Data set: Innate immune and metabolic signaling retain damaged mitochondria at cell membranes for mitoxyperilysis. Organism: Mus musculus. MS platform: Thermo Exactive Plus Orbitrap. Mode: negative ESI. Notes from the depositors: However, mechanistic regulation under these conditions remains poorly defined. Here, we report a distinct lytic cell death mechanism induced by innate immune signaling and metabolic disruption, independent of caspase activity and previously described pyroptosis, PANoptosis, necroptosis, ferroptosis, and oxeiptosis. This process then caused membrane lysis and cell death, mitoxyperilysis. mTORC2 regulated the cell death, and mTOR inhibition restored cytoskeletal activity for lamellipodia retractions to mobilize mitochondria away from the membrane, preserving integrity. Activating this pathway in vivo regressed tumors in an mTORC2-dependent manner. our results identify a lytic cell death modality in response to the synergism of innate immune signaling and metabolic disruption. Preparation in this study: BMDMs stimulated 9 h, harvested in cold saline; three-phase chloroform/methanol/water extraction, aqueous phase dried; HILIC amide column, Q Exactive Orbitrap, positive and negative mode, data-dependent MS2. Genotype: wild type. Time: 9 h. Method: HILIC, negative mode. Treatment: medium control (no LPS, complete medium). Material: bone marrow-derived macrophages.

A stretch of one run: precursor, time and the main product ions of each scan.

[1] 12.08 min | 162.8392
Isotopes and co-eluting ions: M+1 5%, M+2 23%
	119.050; 6
	162.839; 999

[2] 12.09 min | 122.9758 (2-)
	64.970; 25
	79.957; 673
	94.981; 548
	122.976; 999

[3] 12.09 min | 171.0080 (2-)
	78.959; 444
	96.960; 502
	111.013; 98
	111.082; 129
	127.077; 572
	127.113; 96
	134.865; 102
	135.031; 999
	136.863; 166
	153.092; 116

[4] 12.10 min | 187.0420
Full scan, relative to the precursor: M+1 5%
	71.013; 20
	111.082; 8
	115.021; 325
	125.097; 19
	187.042; 999

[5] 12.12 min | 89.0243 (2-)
	71.014; 26
	87.009; 22
	89.024; 999
	91.633; 15

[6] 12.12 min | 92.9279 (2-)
	92.928; 999
	93.035; 141

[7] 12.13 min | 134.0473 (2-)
	92.025; 30
	107.036; 61
	134.047; 999

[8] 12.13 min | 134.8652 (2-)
	65.014; 12
	92.025; 427
	99.926; 10
	134.866; 999

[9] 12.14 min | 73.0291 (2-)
	55.018; 8
	73.029; 999
	82.660; 5
	86.670; 5

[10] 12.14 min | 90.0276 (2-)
	58.334; 6
	62.769; 5
	71.490; 6
	72.017; 14
	88.012; 11
	90.028; 999
	91.634; 9
	95.330; 6
	108.968; 6
	109.342; 6

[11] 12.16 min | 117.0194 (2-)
	73.029; 999
	99.009; 100
	117.019; 325

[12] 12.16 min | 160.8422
	160.842; 999

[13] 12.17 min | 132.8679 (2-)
	71.013; 7
	115.004; 8
	132.868; 999

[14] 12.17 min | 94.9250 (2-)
	76.970; 32
	79.957; 686
	94.925; 999

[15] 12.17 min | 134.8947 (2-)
	65.014; 11
	92.025; 331
	99.926; 12
	134.895; 999

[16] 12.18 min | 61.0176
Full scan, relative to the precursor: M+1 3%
	61.018; 999

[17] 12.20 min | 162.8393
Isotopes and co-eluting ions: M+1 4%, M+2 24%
	119.050; 9
	162.839; 999

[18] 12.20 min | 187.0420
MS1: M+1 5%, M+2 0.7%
	71.013; 20
	115.021; 339
	125.097; 7
	187.042; 999

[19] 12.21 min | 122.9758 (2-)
	64.970; 28
	79.957; 647
	94.981; 567
	122.976; 999

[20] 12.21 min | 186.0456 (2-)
	71.014; 22
	114.025; 293
	115.021; 21
	142.066; 15
	186.046; 999

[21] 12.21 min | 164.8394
	93.034; 6
	121.030; 20
	164.838; 999

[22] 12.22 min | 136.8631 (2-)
	91.633; 10
	93.035; 18
	136.863; 999

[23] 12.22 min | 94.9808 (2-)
	76.970; 18
	79.957; 316
	94.981; 999

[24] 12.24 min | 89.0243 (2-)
	71.014; 27
	87.009; 15
	89.024; 999

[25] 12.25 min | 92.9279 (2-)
	92.928; 999
	93.035; 141

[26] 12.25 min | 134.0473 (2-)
	92.025; 17
	107.036; 65
	134.047; 999

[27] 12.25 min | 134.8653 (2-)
	92.025; 65
	99.926; 7
	134.866; 999

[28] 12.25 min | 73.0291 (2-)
	55.018; 5
	73.029; 999

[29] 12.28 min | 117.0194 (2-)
	73.029; 999
	99.009; 94
	117.019; 286

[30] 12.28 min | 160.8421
	99.045; 6
	160.842; 999

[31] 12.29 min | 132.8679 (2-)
	71.013; 6
	115.004; 9
	132.868; 999

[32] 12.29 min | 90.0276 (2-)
	72.017; 24
	88.012; 20
	90.028; 999

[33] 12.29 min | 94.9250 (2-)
	76.970; 28
	79.957; 663
	94.925; 999

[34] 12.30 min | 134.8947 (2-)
	92.025; 132
	134.895; 999

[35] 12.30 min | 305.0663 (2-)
	91.632; 999
	106.591; 97
	110.600; 100
	159.764; 95
	214.914; 805
	229.108; 101
	232.925; 131
	281.823; 119
	295.501; 97
	312.592; 98

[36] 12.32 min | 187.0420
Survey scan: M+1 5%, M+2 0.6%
	71.013; 22
	115.021; 321
	187.042; 999

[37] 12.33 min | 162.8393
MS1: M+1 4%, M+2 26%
	162.839; 999
	163.007; 6

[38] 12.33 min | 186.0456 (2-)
	62.696; 7
	71.013; 20
	114.025; 305
	115.021; 20
	142.066; 15
	186.046; 999

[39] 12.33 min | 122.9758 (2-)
	64.970; 20
	79.957; 678
	94.981; 581
	122.976; 999

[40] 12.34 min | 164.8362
	164.837; 999

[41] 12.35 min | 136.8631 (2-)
	93.035; 16
	136.863; 999

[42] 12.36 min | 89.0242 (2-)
	71.014; 22
	87.009; 16
	89.024; 999

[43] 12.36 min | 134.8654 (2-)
	92.025; 21
	134.866; 999

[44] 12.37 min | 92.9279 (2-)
	92.928; 999
	93.035; 165

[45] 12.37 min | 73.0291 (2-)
	52.163; 7
	58.140; 6
	59.679; 6
	61.715; 6
	70.372; 6
	73.029; 999
	86.905; 6

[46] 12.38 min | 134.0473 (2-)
	91.633; 25
	92.025; 22
	107.036; 70
	134.047; 999

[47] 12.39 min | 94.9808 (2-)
	76.970; 22
	79.957; 329
	94.981; 999

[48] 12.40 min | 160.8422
	160.842; 999

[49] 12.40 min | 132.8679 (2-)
	115.004; 5
	132.868; 999

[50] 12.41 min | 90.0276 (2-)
	72.017; 21
	88.012; 14
	90.028; 999

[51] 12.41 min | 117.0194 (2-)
	73.029; 999
	99.009; 98
	117.019; 310

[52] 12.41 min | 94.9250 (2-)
	76.970; 25
	79.957; 561
	94.925; 999

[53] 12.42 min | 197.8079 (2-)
	72.943; 104
	74.940; 23
	160.842; 358
	162.839; 999
	197.808; 565

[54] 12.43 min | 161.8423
	85.121; 6
	86.029; 7
	100.926; 8
	118.036; 7
	119.036; 234
	120.020; 12
	126.998; 7
	134.025; 11
	151.172; 7
	161.842; 999

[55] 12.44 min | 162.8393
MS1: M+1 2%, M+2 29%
	162.839; 999

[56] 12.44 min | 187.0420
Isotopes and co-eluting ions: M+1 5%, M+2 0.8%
	71.013; 19
	115.021; 322
	187.042; 999

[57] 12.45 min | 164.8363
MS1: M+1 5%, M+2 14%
	164.837; 999

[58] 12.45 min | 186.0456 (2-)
	71.013; 20
	114.025; 306
	115.021; 24
	142.066; 18
	186.046; 999

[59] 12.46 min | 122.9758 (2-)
	64.970; 24
	79.957; 672
	94.981; 502
	122.976; 999

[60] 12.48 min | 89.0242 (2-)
	71.014; 21
	87.009; 16
	89.024; 999
